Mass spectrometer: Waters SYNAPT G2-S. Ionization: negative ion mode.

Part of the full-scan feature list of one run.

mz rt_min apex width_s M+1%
381.363 10.84 1.8e2 87 -
350.118 10.84 1.6e2 52 -
627.091 10.84 1.5e2 32 -
1031.490 10.89 2.8e2 238 -
505.328 10.89 2.7e2 43 -
1065.560 10.89 2.1e2 38 -
211.139 10.89 1.8e2 43 -
439.363 10.89 1.6e2 43 -
485.200 10.89 1.5e2 32 -
134.058 10.89 1.5e2 35 -
351.180 10.89 1.4e2 32 -
431.172 10.94 2.6e2 157 -
365.190 10.94 2.0e2 26 -
471.311 10.94 1.9e2 84 -
337.160 10.94 1.8e2 32 -
217.115 10.94 1.8e2 58 -
287.149 10.94 1.7e2 64 -
499.340 10.99 1.7e2 70 -
968.587 10.99 1.5e2 38 -
225.118 10.99 1.5e2 26 -
265.112 10.99 1.4e2 47 -
329.191 10.99 1.3e2 49 -
182.017 10.99 1.3e2 46 -
228.165 10.99 1.3e2 41 -
1017.570 11.04 2.6e2 183 -
1065.563 11.04 2.6e2 29 -
168.038 11.04 2.2e2 162 -
309.204 11.04 2.1e2 38 -
291.080 11.04 1.8e2 23 -
169.095 11.04 1.7e2 29 -
229.149 11.04 1.6e2 84 -
237.115 11.04 1.5e2 43 -
144.992 11.09 2.3e2 32 -
337.181 11.09 2.0e2 26 -
397.148 11.09 1.7e2 63 -
349.234 11.09 1.6e2 29 -
124.051 11.17 2.6e2 110 -
197.998 11.17 2.5e2 192 -
237.082 11.17 2.1e2 156 -
725.459 11.17 2.0e2 49 -
479.352 11.17 1.7e2 78 -
365.149 11.17 1.5e2 20 -
315.252 11.17 1.5e2 26 -
235.931 11.17 1.3e2 32 -
277.145 11.22 3.1e2 122 -
215.133 11.22 2.0e2 32 -
398.216 11.22 2.0e2 29 -
167.115 11.22 2.0e2 58 -
267.198 11.22 1.7e2 26 -
742.448 11.22 1.6e2 61 -
181.019 11.22 1.6e2 20 -
223.989 11.22 1.6e2 23 -
116.932 11.27 3.1e2 286 -
243.182 11.27 2.0e2 119 -
249.034 11.27 2.0e2 34 -
160.986 11.27 2.0e2 15 -
371.237 11.27 1.8e2 26 -
224.061 11.27 1.6e2 15 -
393.219 11.27 1.6e2 29 -
214.057 11.27 1.6e2 38 -
223.139 11.32 2.8e2 70 -
331.116 11.32 2.2e2 154 -
223.124 11.32 2.0e2 17 -
533.358 11.32 1.9e2 76 -
322.209 11.32 1.9e2 58 -
285.242 11.32 1.6e2 23 -
173.126 11.32 1.5e2 23 -
350.119 11.32 1.4e2 52 -
641.591 11.37 2.5e2 52 -
196.991 11.37 2.2e2 55 -
181.061 11.37 2.1e2 15 -
485.326 11.37 1.8e2 113 -
387.276 11.37 1.7e2 23 -
154.024 11.37 1.6e2 46 -
492.333 11.37 1.4e2 38 -
788.909 11.42 3.0e2 26 -
185.970 11.42 2.9e2 538 -
227.170 11.42 2.3e2 84 -
251.018 11.42 2.2e2 29 -
131.003 11.42 2.1e2 206 -
100.938 11.42 2.1e2 87 -
409.133 11.42 1.9e2 23 -
243.162 11.42 1.9e2 119 -
333.201 11.42 1.7e2 23 -
279.126 11.42 1.7e2 64 -
214.151 11.42 1.4e2 35 -
368.228 11.42 1.3e2 35 -
579.206 11.42 1.3e2 26 -
398.200 11.42 1.3e2 18 -
571.317 11.47 2.1e2 76 -
294.134 11.47 2.0e2 29 -
186.121 11.47 1.7e2 40 -
222.045 11.47 1.6e2 29 -
251.022 11.47 1.6e2 32 -
384.150 11.52 3.2e2 84 -
178.957 11.52 2.6e2 466 -
383.343 11.52 1.9e2 81 -
118.977 11.52 1.9e2 23 -
449.276 11.52 1.4e2 32 -
197.028 11.52 1.4e2 23 -
463.294 11.57 1.7e2 55 -
162.029 11.57 1.7e2 46 -
297.168 11.57 1.7e2 32 -
134.057 11.57 1.7e2 32 -
308.147 11.57 1.6e2 29 -
354.212 11.65 2.2e2 67 -
129.987 11.65 2.0e2 131 -
327.253 11.65 1.8e2 81 -
86.998 11.65 1.6e2 32 -
365.148 11.65 1.6e2 23 -
275.168 11.65 1.6e2 32 -
347.111 11.65 1.5e2 32 -
145.061 11.65 1.5e2 58 -
281.107 11.65 1.5e2 26 -
319.224 11.65 1.4e2 23 -
307.117 11.65 1.2e2 23 -
962.576 11.70 3.1e2 20 -
171.074 11.70 2.2e2 148 -
439.363 11.70 1.5e2 29 -
410.147 11.75 2.8e2 110 -
313.102 11.75 2.3e2 93 -
251.134 11.75 2.2e2 35 -
349.234 11.75 2.1e2 32 -
286.144 11.75 1.8e2 72 -
1018.576 11.75 1.8e2 52 -
267.197 11.75 1.5e2 41 -
285.133 11.75 1.1e2 29 -
515.305 11.80 3.2e2 159 -
382.169 11.80 2.8e2 271 -
514.300 11.80 2.6e2 87 -
228.165 11.80 1.9e2 46 -
251.097 11.80 1.9e2 44 -
240.030 11.80 1.7e2 37 -
194.996 11.80 1.7e2 44 -
143.998 11.80 1.7e2 44 -
206.016 11.80 1.6e2 32 -
211.140 11.80 1.5e2 32 -
161.021 11.85 2.6e2 102 -
229.094 11.85 2.5e2 101 -
423.146 11.85 2.3e2 49 -
225.154 11.85 1.9e2 151 -
153.983 11.85 1.8e2 12 -
290.139 11.85 1.4e2 21 -
383.130 11.85 1.4e2 18 -
425.242 11.90 2.5e2 425 -
369.165 11.90 2.3e2 102 -
395.378 11.90 2.2e2 93 -
323.120 11.90 1.9e2 52 -
489.280 11.90 1.6e2 90 -
181.018 11.95 2.1e2 99 -
253.084 11.95 2.0e2 93 -
299.146 11.95 2.0e2 52 -
409.297 11.95 1.9e2 32 -
730.393 11.95 1.8e2 18 -
275.167 11.95 1.7e2 55 -
263.167 11.95 1.6e2 72 -
571.317 11.95 1.5e2 32 -
586.333 11.95 1.4e2 29 -
255.197 11.95 1.3e2 23 -
287.066 12.00 2.9e2 232 -
186.121 12.00 2.1e2 35 -
338.202 12.00 2.1e2 78 -
351.177 12.00 2.0e2 78 -
468.196 12.00 2.0e2 40 -
669.414 12.00 1.9e2 43 -
463.289 12.00 1.9e2 76 -
443.284 12.00 1.8e2 17 -
261.041 12.00 1.6e2 40 -
737.434 12.05 3.0e2 35 -
251.168 12.05 2.0e2 101 -
210.047 12.05 1.8e2 116 -
341.263 12.05 1.7e2 46 -
278.141 12.05 1.6e2 64 -
287.222 12.05 1.6e2 93 -
229.148 12.05 1.4e2 43 -
835.424 12.05 1.3e2 40 -
451.198 12.05 1.2e2 23 -
950.605 12.13 2.9e2 61 -
337.161 12.13 2.3e2 81 -
497.312 12.13 1.7e2 113 -
338.118 12.13 1.7e2 37 -
215.135 12.13 1.6e2 29 -
194.912 12.13 1.3e2 29 -
395.234 12.18 2.6e2 446 -
281.141 12.18 2.4e2 46 -
367.204 12.18 2.1e2 67 -
197.028 12.18 2.0e2 90 -
440.171 12.18 1.9e2 61 -
241.112 12.18 1.6e2 23 -
413.181 12.18 1.5e2 46 -
269.177 12.18 1.4e2 75 -
154.071 12.18 1.2e2 38 -
395.246 12.23 2.2e2 26 -
295.176 12.23 1.8e2 52 -
209.090 12.23 1.3e2 32 -
411.336 12.23 1.3e2 29 -
372.098 12.23 1.2e2 15 -
162.991 12.28 2.6e2 165 -
363.209 12.28 2.1e2 26 -
510.288 12.28 1.9e2 47 -
641.384 12.28 1.7e2 26 -
306.915 12.28 1.6e2 41 -
691.489 12.28 1.6e2 15 -
817.450 12.28 1.6e2 78 -
639.443 12.28 1.5e2 23 -
142.990 12.28 1.4e2 29 -
246.986 12.28 1.3e2 23 -
942.582 12.33 2.5e2 29 -
439.362 12.33 2.2e2 32 -
1065.550 12.33 1.8e2 61 -
211.140 12.33 1.4e2 35 -
397.323 12.38 2.1e2 29 -
208.993 12.38 2.0e2 29 -
277.181 12.38 1.9e2 142 -
337.183 12.38 1.9e2 26 -
503.296 12.38 1.8e2 110 -
160.986 12.38 1.7e2 38 -
485.327 12.38 1.7e2 58 -
391.240 12.38 1.6e2 44 -
86.998 12.38 1.5e2 20 -
943.570 12.38 1.5e2 41 -
222.084 12.38 1.4e2 34 -
224.134 12.38 1.4e2 26 -
585.331 12.43 2.4e2 148 -
223.104 12.43 2.3e2 49 -
199.032 12.43 2.0e2 134 -
737.505 12.43 1.8e2 64 -
251.021 12.43 1.8e2 26 -
237.116 12.43 1.6e2 17 -
327.213 12.43 1.2e2 35 -
792.434 12.49 2.8e2 119 -
839.427 12.49 2.6e2 40 -
217.116 12.49 1.7e2 61 -
276.090 12.49 1.6e2 29 -
239.097 12.49 1.5e2 43 -
565.290 12.49 1.4e2 29 -
453.377 12.49 1.2e2 26 -
600.494 12.54 2.9e2 73 -
322.209 12.54 2.2e2 46 -
167.115 12.54 2.1e2 64 -
223.033 12.54 2.1e2 29 -
298.954 12.54 1.6e2 17 -
379.204 12.54 1.5e2 23 -
257.214 12.54 1.2e2 26 -
153.982 12.61 2.4e2 23 -
354.142 12.61 2.2e2 87 -
143.998 12.61 2.1e2 79 -
323.118 12.61 2.0e2 61 -
1032.493 12.61 1.2e2 23 -
101.945 12.66 2.2e2 283 -
612.277 12.66 2.0e2 235 -
295.181 12.66 1.8e2 58 -
222.045 12.66 1.6e2 70 -
517.365 12.66 1.5e2 47 -
145.060 12.66 1.5e2 20 -
950.604 12.72 2.6e2 32 -
626.508 12.72 2.0e2 64 -
220.151 12.72 2.0e2 53 -
280.965 12.72 1.8e2 35 -
157.941 12.72 1.7e2 81 -
337.231 12.77 2.1e2 44 -
113.937 12.77 2.0e2 70 -
251.134 12.77 1.8e2 23 -
254.044 12.77 1.8e2 49 -
499.340 12.77 1.7e2 38 -
354.194 12.77 1.6e2 29 -
182.882 12.77 1.5e2 41 -
176.968 12.77 1.3e2 41 -
197.998 12.82 2.5e2 192 -
514.295 12.82 2.0e2 21 -
639.401 12.82 1.8e2 26 -
349.234 12.82 1.6e2 29 -
134.057 12.82 1.6e2 47 -
840.420 12.82 1.3e2 41 -
155.961 12.87 3.1e2 232 -
172.998 12.87 1.6e2 26 -
806.353 12.92 2.0e2 206 -
261.038 12.92 1.7e2 12 -
305.173 12.92 1.5e2 29 -
287.221 12.92 1.4e2 26 -
963.573 12.97 2.2e2 134 -
224.134 12.97 1.9e2 35 -
1017.583 12.97 1.8e2 20 -
118.977 12.97 1.6e2 46 -
725.459 12.97 1.6e2 24 -
138.113 12.97 1.6e2 26 -
215.134 13.02 2.4e2 72 -
299.148 13.02 1.9e2 46 -
145.061 13.10 1.4e2 14 -
210.047 13.10 1.3e2 29 -
124.051 13.15 2.3e2 49 -
290.139 13.15 1.6e2 44 -
207.110 13.15 1.4e2 29 -
131.003 13.20 1.8e2 35 -
1018.578 13.20 1.6e2 32 -
287.149 13.20 1.4e2 32 -
171.992 13.25 2.5e2 273 -
285.133 13.25 1.6e2 23 -
145.941 13.30 2.8e2 265 -
308.153 13.30 2.2e2 52 -
372.100 13.30 1.8e2 38 -
378.146 13.30 1.6e2 26 -
292.946 13.35 3.0e2 99 -
310.146 13.35 2.8e2 87 -
599.345 13.35 2.8e2 38 -
337.162 13.35 2.7e2 70 -
282.099 13.35 1.7e2 18 -
347.111 13.35 1.7e2 15 -
350.118 13.35 1.6e2 29 -
425.239 13.40 2.9e2 149 -
293.137 13.40 2.8e2 90 -
337.176 13.40 2.6e2 165 -
251.167 13.40 2.2e2 35 -
449.274 13.45 3.1e2 40 -
193.095 13.45 2.8e2 130 -
311.219 13.45 2.7e2 61 -
821.567 13.45 2.6e2 26 -
337.232 13.45 2.6e2 29 -
792.437 13.45 2.6e2 46 -
429.139 13.45 2.5e2 20 -
349.234 13.45 2.4e2 24 -
357.155 13.45 2.3e2 131 -
297.019 13.45 2.3e2 318 -
527.292 13.45 2.2e2 15 -
245.087 13.45 2.2e2 258 -
295.154 13.45 2.2e2 87 -
485.257 13.45 2.1e2 29 -
171.111 13.45 2.1e2 130 -
251.097 13.45 2.0e2 44 -
327.212 13.45 1.8e2 24 -
223.138 13.50 3.1e2 46 -
391.240 13.50 2.9e2 40 -
840.415 13.50 2.7e2 35 -
489.254 13.50 2.7e2 26 -
253.110 13.50 2.5e2 26 -
641.383 13.50 2.4e2 64 -
212.916 13.50 2.2e2 69 -
215.170 13.50 2.1e2 20 -
249.033 13.58 3.2e2 96 -
469.262 13.58 2.5e2 23 -
144.933 13.58 2.4e2 49 -
327.122 13.58 2.4e2 197 -
135.981 13.63 2.8e2 101 -
259.037 13.63 2.6e2 93 -
503.314 13.63 2.4e2 47 -
493.343 13.63 2.3e2 20 -
200.864 13.63 2.2e2 35 -
616.310 13.68 3.2e2 29 -
726.421 13.68 3.2e2 61 -
639.442 13.68 3.1e2 38 -
242.083 13.68 3.0e2 102 -
553.465 13.68 2.9e2 38 -
726.328 13.68 2.8e2 58 -
353.151 13.68 2.8e2 15 -
614.351 13.68 2.7e2 29 -
398.216 13.68 2.6e2 58 -
142.989 13.68 2.6e2 26 -
223.102 13.68 2.2e2 29 -
383.134 13.68 2.2e2 67 -
341.133 13.73 3.2e2 116 -
817.440 13.73 3.1e2 24 -
365.145 13.73 3.0e2 29 -
387.101 13.73 3.0e2 160 -
286.141 13.73 2.8e2 26 -
413.215 13.73 2.8e2 18 -
603.421 13.73 2.6e2 18 -
697.437 13.73 2.6e2 67 -
547.366 13.73 2.6e2 21 -
193.165 13.73 2.6e2 38 -
717.477 13.73 2.6e2 24 -
377.147 13.73 2.4e2 35 -
641.426 13.73 2.3e2 29 -
311.289 13.73 2.3e2 29 -
339.165 13.73 2.2e2 32 -
263.131 13.78 3.2e2 72 -
429.132 13.78 3.1e2 73 -
374.894 13.78 3.0e2 38 -
1175.657 13.78 2.7e2 34 -
655.374 13.78 2.7e2 26 -
570.305 13.83 3.1e2 29 -
365.186 13.83 3.1e2 128 -
599.466 13.83 3.1e2 32 -
461.269 13.83 3.0e2 41 -
1065.556 13.83 2.9e2 105 -
517.325 13.83 2.8e2 84 -
202.945 13.83 2.8e2 29 -
295.151 13.83 2.6e2 52 -
797.450 13.83 2.6e2 15 -
394.159 13.83 2.3e2 15 -
725.461 13.83 2.3e2 64 -
685.375 13.88 2.8e2 52 -
179.043 13.88 2.6e2 20 -
481.274 13.88 2.5e2 38 -
707.493 13.88 2.5e2 15 -
625.422 13.88 2.5e2 35 -
161.020 13.88 2.4e2 26 -
835.540 13.93 3.0e2 35 -
723.476 13.93 2.9e2 61 -
274.978 13.93 2.7e2 34 -
355.310 13.93 2.5e2 18 -
